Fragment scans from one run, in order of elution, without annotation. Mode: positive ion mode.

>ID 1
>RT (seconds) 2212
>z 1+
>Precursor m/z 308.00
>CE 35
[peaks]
280.00 / 100,
244.05 / 89,
265.93 / 54,
201.99 / 28,
245.07 / 12,
175.08 / 9,
209.10 / 9,
208.07 / 7,
180.12 / 4,
237.98 / 3,
223.04 / 3

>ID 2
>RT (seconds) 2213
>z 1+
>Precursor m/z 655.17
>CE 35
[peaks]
207.17 / 100,
287.15 / 61,
369.07 / 58,
637.28 / 42,
623.29 / 36,
351.12 / 14,
443.33 / 13,
639.73 / 7,
577.19 / 6,
645.90 / 6,
631.19 / 5,
557.29 / 5,
566.96 / 5,
598.58 / 5,
622.04 / 4,
607.11 / 4,
630.44 / 4,
640.71 / 4,
553.31 / 4,
459.20 / 4,
434.16 / 4,
609.46 / 4

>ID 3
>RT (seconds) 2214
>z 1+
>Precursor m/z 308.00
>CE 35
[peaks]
280.00 / 100,
244.05 / 89,
265.96 / 56,
202.07 / 27,
245.13 / 11,
209.08 / 9,
175.07 / 8,
208.06 / 8,
180.10 / 3,
238.05 / 3,
222.96 / 2

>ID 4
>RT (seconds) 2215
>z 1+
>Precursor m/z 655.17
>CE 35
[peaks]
207.17 / 100,
623.24 / 75,
287.11 / 73,
369.16 / 54,
637.17 / 50,
443.23 / 22,
351.33 / 19,
608.99 / 16,
561.27 / 15,
579.18 / 14,
607.22 / 10,
515.42 / 9,
591.87 / 9,
455.39 / 7,
586.98 / 7,
625.43 / 7,
609.59 / 7,
475.18 / 7,
459.29 / 6,
445.25 / 6,
646.78 / 6,
622.58 / 6

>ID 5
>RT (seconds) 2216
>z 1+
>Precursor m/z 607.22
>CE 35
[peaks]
395.23 / 100,
577.21 / 63,
410.14 / 59,
559.26 / 16,
589.21 / 13,
411.13 / 10,
363.26 / 10,
392.20 / 9,
380.22 / 5,
575.26 / 5,
423.10 / 5,
385.22 / 4,
381.22 / 4,
529.36 / 3,
406.29 / 3,
396.28 / 2,
545.22 / 2,
361.17 / 2,
547.28 / 2,
393.23 / 2

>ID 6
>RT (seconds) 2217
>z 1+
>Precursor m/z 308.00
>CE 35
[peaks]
280.00 / 100,
244.06 / 85,
265.96 / 51,
202.05 / 28,
245.07 / 13,
209.15 / 10,
174.93 / 9,
208.09 / 8,
237.91 / 3,
180.17 / 3,
216.03 / 2

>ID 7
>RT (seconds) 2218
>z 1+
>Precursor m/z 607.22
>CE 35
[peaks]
395.23 / 100,
577.19 / 66,
410.14 / 64,
559.21 / 19,
589.25 / 15,
392.17 / 12,
411.24 / 11,
363.30 / 9,
575.25 / 5,
423.11 / 5,
380.16 / 5,
381.20 / 4,
529.29 / 4,
385.22 / 4,
396.35 / 3,
541.18 / 3,
393.17 / 3,
406.19 / 3,
545.25 / 2,
377.14 / 2,
373.18 / 2,
343.17 / 2

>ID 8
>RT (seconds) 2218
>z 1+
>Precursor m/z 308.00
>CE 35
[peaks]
279.99 / 100,
244.03 / 88,
265.92 / 48,
202.09 / 30,
245.13 / 12,
209.13 / 10,
175.00 / 9,
208.13 / 8,
180.08 / 4,
238.06 / 3,
223.01 / 2,
216.06 / 2

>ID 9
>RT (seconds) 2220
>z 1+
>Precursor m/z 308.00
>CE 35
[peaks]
279.99 / 100,
244.05 / 86,
265.94 / 52,
202.07 / 27,
245.11 / 12,
174.97 / 9,
209.09 / 8,
208.07 / 7,
180.14 / 3,
238.00 / 3,
223.02 / 2

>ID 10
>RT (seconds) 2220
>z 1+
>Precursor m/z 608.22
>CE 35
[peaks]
395.24 / 100,
410.13 / 39,
577.23 / 37,
396.22 / 30,
411.14 / 18,
578.22 / 17,
363.15 / 10,
559.14 / 10,
589.21 / 9,
381.22 / 5,
392.17 / 5,
575.20 / 4,
576.44 / 4,
393.16 / 4,
590.28 / 4,
560.24 / 4,
423.13 / 3,
364.19 / 3,
593.21 / 2,
424.13 / 2,
412.21 / 2,
380.19 / 2

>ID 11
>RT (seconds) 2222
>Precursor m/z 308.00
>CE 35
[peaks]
279.99 / 100,
244.06 / 89,
266.00 / 51,
201.99 / 28,
245.07 / 12,
209.19 / 10,
175.01 / 9,
208.07 / 8,
180.09 / 3,
222.96 / 2,
238.07 / 2,
216.07 / 2

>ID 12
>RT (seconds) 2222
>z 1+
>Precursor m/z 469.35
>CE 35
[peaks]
451.22 / 100,
423.17 / 75,
460.34 / 74,
445.45 / 59,
453.79 / 52,
439.18 / 38,
400.94 / 36,
454.69 / 32,
455.40 / 28,
325.08 / 27,
439.84 / 27,
408.88 / 27,
437.16 / 26,
438.30 / 25,
436.13 / 24,
433.23 / 23,
326.19 / 23,
452.88 / 21,
396.52 / 21,
459.62 / 20,
407.37 / 19,
425.13 / 17

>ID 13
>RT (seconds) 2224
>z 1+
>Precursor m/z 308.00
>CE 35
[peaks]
279.99 / 100,
244.06 / 97,
265.94 / 59,
202.06 / 31,
245.15 / 15,
209.11 / 10,
175.00 / 9,
208.10 / 8,
180.07 / 4,
238.01 / 3,
222.99 / 3

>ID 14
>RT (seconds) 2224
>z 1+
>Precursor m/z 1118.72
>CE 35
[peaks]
1085.98 / 100,
1100.63 / 86,
1088.28 / 53,
1089.70 / 46,
1057.83 / 43,
995.50 / 26,
318.52 / 26,
1084.97 / 25,
966.99 / 24,
1012.62 / 23,
1037.33 / 22,
819.52 / 22,
1014.85 / 22,
611.21 / 21,
749.59 / 20,
427.38 / 19,
999.12 / 18,
1101.46 / 18,
717.51 / 18,
829.44 / 17,
948.26 / 16,
994.27 / 16

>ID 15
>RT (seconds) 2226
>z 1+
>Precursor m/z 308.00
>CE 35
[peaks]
280.02 / 100,
244.05 / 94,
266.01 / 53,
202.05 / 29,
245.03 / 12,
209.14 / 10,
174.92 / 9,
208.07 / 8,
237.92 / 3,
180.15 / 3,
216.11 / 3,
222.95 / 2

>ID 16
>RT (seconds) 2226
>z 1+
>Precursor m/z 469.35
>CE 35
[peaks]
454.08 / 100,
445.50 / 95,
451.20 / 95,
423.24 / 71,
459.99 / 57,
455.01 / 48,
333.00 / 42,
307.05 / 40,
441.07 / 32,
344.90 / 27,
424.46 / 27,
377.67 / 24,
350.74 / 22,
323.04 / 21,
381.29 / 21,
400.94 / 21,
314.87 / 20,
460.68 / 18,
395.00 / 18,
342.86 / 18,
369.83 / 17,
265.14 / 17

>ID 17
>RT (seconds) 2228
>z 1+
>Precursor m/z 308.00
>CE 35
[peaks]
280.06 / 100,
244.03 / 85,
265.95 / 53,
202.00 / 27,
245.12 / 12,
209.10 / 10,
175.05 / 8,
208.10 / 7,
238.06 / 3,
180.04 / 3,
216.08 / 2

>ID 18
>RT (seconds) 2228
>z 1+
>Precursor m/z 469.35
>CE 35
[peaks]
451.17 / 100,
454.00 / 99,
423.14 / 77,
445.78 / 58,
444.93 / 52,
459.82 / 40,
460.54 / 35,
401.16 / 33,
433.20 / 33,
378.72 / 30,
307.25 / 30,
452.18 / 29,
427.66 / 25,
389.76 / 25,
441.14 / 24,
359.15 / 23,
454.94 / 20,
295.09 / 19,
375.23 / 18,
332.98 / 18,
392.76 / 18,
436.32 / 18

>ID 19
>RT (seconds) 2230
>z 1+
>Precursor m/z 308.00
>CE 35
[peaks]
279.97 / 100,
244.08 / 96,
265.93 / 51,
202.08 / 30,
245.06 / 13,
209.14 / 10,
175.01 / 10,
208.07 / 8,
180.08 / 3,
238.01 / 3,
223.05 / 2,
216.08 / 2

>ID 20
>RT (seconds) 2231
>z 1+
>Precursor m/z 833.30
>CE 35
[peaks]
815.28 / 100,
636.14 / 86,
803.22 / 86,
605.28 / 59,
637.20 / 57,
713.11 / 42,
823.83 / 38,
824.57 / 36,
423.22 / 29,
785.22 / 28,
816.24 / 27,
811.68 / 20,
409.20 / 20,
702.27 / 17,
415.26 / 14,
809.74 / 14,
606.36 / 13,
455.17 / 11,
635.46 / 10,
429.27 / 10,
714.07 / 9,
812.57 / 8

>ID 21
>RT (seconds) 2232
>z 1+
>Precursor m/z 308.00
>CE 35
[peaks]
279.99 / 100,
244.06 / 88,
265.95 / 53,
202.05 / 28,
245.13 / 13,
209.17 / 9,
175.09 / 8,
208.09 / 7,
180.10 / 4,
238.06 / 3,
216.08 / 2

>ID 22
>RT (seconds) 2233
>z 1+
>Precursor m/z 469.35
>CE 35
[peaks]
423.22 / 100,
460.12 / 84,
451.31 / 81,
437.18 / 60,
436.40 / 50,
438.05 / 44,
445.88 / 41,
439.56 / 39,
445.16 / 39,
454.81 / 30,
347.24 / 28,
415.50 / 28,
434.95 / 27,
453.16 / 27,
332.91 / 26,
407.06 / 22,
409.33 / 20,
452.20 / 20,
454.15 / 20,
400.21 / 20,
203.11 / 18,
455.45 / 18

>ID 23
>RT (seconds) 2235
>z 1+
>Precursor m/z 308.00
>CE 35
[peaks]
280.01 / 100,
244.04 / 85,
266.03 / 51,
202.08 / 27,
245.12 / 12,
209.17 / 9,
175.06 / 8,
208.11 / 8,
180.12 / 4,
238.03 / 3,
222.96 / 2,
216.16 / 2

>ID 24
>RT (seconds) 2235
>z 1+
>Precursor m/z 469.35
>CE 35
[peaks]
451.16 / 100,
423.02 / 86,
444.79 / 37,
437.22 / 36,
453.47 / 32,
452.36 / 31,
289.21 / 25,
400.50 / 25,
445.75 / 23,
229.16 / 22,
424.13 / 21,
401.13 / 21,
285.23 / 20,
307.06 / 18,
454.29 / 18,
459.70 / 17,
339.83 / 17,
409.20 / 16,
436.07 / 16,
357.27 / 13,
411.43 / 13,
369.52 / 13

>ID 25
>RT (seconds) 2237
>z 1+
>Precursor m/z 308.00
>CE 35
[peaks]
280.00 / 100,
244.05 / 88,
266.04 / 50,
202.01 / 27,
245.08 / 11,
209.20 / 10,
175.00 / 8,
208.08 / 6,
238.05 / 3,
180.05 / 3,
216.08 / 3,
222.97 / 2

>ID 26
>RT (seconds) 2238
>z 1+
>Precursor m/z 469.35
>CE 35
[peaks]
451.12 / 100,
452.26 / 87,
401.03 / 63,
445.02 / 61,
423.17 / 41,
440.97 / 23,
379.21 / 19,
361.37 / 19,
366.80 / 19,
421.21 / 18,
335.35 / 17,
442.10 / 17,
449.19 / 17,
409.07 / 16,
372.76 / 16,
433.59 / 16,
348.82 / 16,
393.16 / 15,
333.25 / 15,
400.30 / 15,
437.57 / 13,
463.61 / 13

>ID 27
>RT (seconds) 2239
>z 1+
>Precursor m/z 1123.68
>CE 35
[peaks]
1065.65 / 100,
1105.65 / 24,
994.59 / 7,
1037.64 / 4,
1066.63 / 3,
1095.64 / 3,
863.42 / 3

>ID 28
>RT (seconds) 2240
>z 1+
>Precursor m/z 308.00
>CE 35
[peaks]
280.01 / 100,
244.05 / 84,
266.00 / 53,
201.97 / 26,
245.15 / 13,
209.21 / 10,
208.10 / 7,
175.08 / 7,
180.10 / 4,
238.01 / 4,
223.05 / 3,
216.04 / 2

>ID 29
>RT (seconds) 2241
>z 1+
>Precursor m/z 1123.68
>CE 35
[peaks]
1065.63 / 100,
1105.63 / 25,
994.60 / 7,
1037.62 / 4,
1095.63 / 4,
1066.63 / 3,
863.52 / 2,
898.49 / 2

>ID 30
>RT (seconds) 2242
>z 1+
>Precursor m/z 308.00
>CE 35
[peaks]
280.07 / 100,
244.07 / 88,
266.00 / 51,
201.96 / 28,
245.13 / 12,
175.05 / 9,
209.09 / 8,
208.08 / 7,
180.07 / 4,
238.05 / 3

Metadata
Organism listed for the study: Hevea brasiliensis
Acquired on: LTQ-FT (Thermo Fisher Scientific)
Sample: organism: Hevea brasiliensis; isolate: KDRI2022_MSR1_SSP002; tissue: leaf
Title: Hevea brasiliensis leaf metabolite analysis
Accession: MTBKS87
